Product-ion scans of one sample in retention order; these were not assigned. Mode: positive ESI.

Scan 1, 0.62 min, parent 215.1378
m_z <- c(215.140, 206.096, 198.121, 198.082, 170.118, 154.079, 150.101, 144.101, 143.998, 139.076, 126.087, 125.080, 117.061, 116.069, 114.971, 109.102, 101.076, 84.956)
RelativeIntensity <- c(54, 8, 5, 13, 5, 5, 7, 11, 7, 8, 5, 6, 7, 100, 5, 7, 6, 5)

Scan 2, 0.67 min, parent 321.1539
m_z <- c(321.154, 319.292, 319.232, 319.176, 319.141, 305.200, 296.980, 274.921, 201.977, 196.089, 194.939, 194.920, 177.061, 145.993, 144.037, 120.061, 97.063, 88.038)
RelativeIntensity <- c(100, 8, 6, 7, 17, 7, 6, 6, 6, 6, 6, 6, 5, 5, 6, 6, 6, 6)

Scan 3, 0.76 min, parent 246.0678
m_z <- c(246.068, 244.068, 235.039, 229.070, 228.129, 226.092, 212.092, 209.888, 205.005, 202.113, 199.137, 190.065, 188.923, 184.043, 116.071, 108.080, 101.053, 84.081)
RelativeIntensity <- c(100, 19, 18, 31, 22, 16, 15, 15, 15, 16, 19, 15, 13, 16, 15, 14, 19, 18)

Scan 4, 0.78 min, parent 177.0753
m_z <- c(154.917, 150.013, 149.025, 144.993, 124.993, 115.072, 99.041, 84.078)
RelativeIntensity <- c(43, 100, 77, 57, 43, 66, 36, 51)

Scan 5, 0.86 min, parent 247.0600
m_z <- c(245.146, 245.058, 241.027, 235.043, 233.032, 228.110, 217.010, 211.107, 205.039, 200.072, 175.101, 166.080, 151.042, 129.041, 118.086, 98.982)
RelativeIntensity <- c(20, 100, 32, 23, 22, 28, 21, 18, 29, 29, 26, 27, 33, 33, 39, 35)

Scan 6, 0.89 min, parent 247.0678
m_z <- c(247.070, 245.066, 245.017, 223.021, 207.034, 203.931, 203.883, 193.045, 188.057, 187.103, 177.992, 172.051, 155.088, 138.088, 134.970, 100.076)
RelativeIntensity <- c(100, 39, 12, 14, 29, 18, 18, 12, 19, 17, 13, 13, 17, 24, 18, 13)

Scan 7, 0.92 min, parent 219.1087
m_z <- c(219.108, 217.102, 217.059, 214.921, 202.108, 196.935, 191.954, 191.049, 184.101, 178.953, 164.042, 152.932, 147.093, 108.072, 90.058)
RelativeIntensity <- c(64, 100, 6, 18, 10, 7, 9, 7, 21, 12, 8, 9, 7, 15, 24)

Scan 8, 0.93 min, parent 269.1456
m_z <- c(267.170, 263.016, 253.103, 252.130, 250.078, 246.904, 229.117, 225.133, 221.903, 209.042, 203.009, 181.096, 169.092, 163.084, 157.090, 152.083, 136.062, 133.077)
RelativeIntensity <- c(36, 45, 36, 34, 59, 30, 59, 32, 54, 48, 100, 41, 66, 43, 39, 48, 50, 29)

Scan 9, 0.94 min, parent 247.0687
m_z <- c(247.065, 245.061, 239.031, 229.172, 228.119, 221.001, 212.094, 200.006, 192.100, 192.018, 189.019, 181.988, 132.958, 132.909, 119.155, 118.062, 116.069, 109.028)
RelativeIntensity <- c(41, 100, 11, 10, 11, 9, 8, 9, 9, 16, 11, 11, 12, 10, 11, 15, 10, 11)

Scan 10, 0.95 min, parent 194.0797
m_z <- c(182.955, 177.112, 170.974, 169.981, 169.957, 156.955, 153.947, 151.091, 151.031, 135.045, 133.086, 133.048, 127.957, 109.957, 89.058, 79.024)
RelativeIntensity <- c(15, 11, 8, 11, 25, 11, 24, 10, 34, 11, 59, 12, 13, 14, 100, 16)

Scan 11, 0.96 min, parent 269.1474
m_z <- c(269.151, 252.962, 251.143, 250.110, 243.972, 235.090, 229.214, 226.903, 225.121, 207.063, 201.996, 188.073, 187.082, 170.913, 169.087, 168.089, 155.976, 109.056)
RelativeIntensity <- c(100, 8, 9, 12, 10, 7, 7, 10, 7, 11, 6, 11, 11, 10, 7, 9, 10, 6)

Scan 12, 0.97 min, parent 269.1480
m_z <- c(269.149, 264.816, 252.162, 252.122, 250.113, 233.938, 227.106, 213.926, 208.965, 206.964, 201.074, 198.990, 188.091, 180.109, 169.095, 154.085, 109.062, 84.085)
RelativeIntensity <- c(100, 4, 5, 6, 4, 9, 5, 6, 6, 5, 4, 4, 7, 5, 11, 6, 5, 5)

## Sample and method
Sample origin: Homo sapiens
MS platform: maXis
Preparation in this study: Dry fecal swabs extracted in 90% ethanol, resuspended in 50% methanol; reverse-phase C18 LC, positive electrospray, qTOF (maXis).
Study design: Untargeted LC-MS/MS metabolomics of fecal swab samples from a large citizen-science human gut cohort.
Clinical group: unhealthy (not otherwise specified)
Extract: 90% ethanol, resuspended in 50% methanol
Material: feces
Dataset: AmericanGut3K dataset
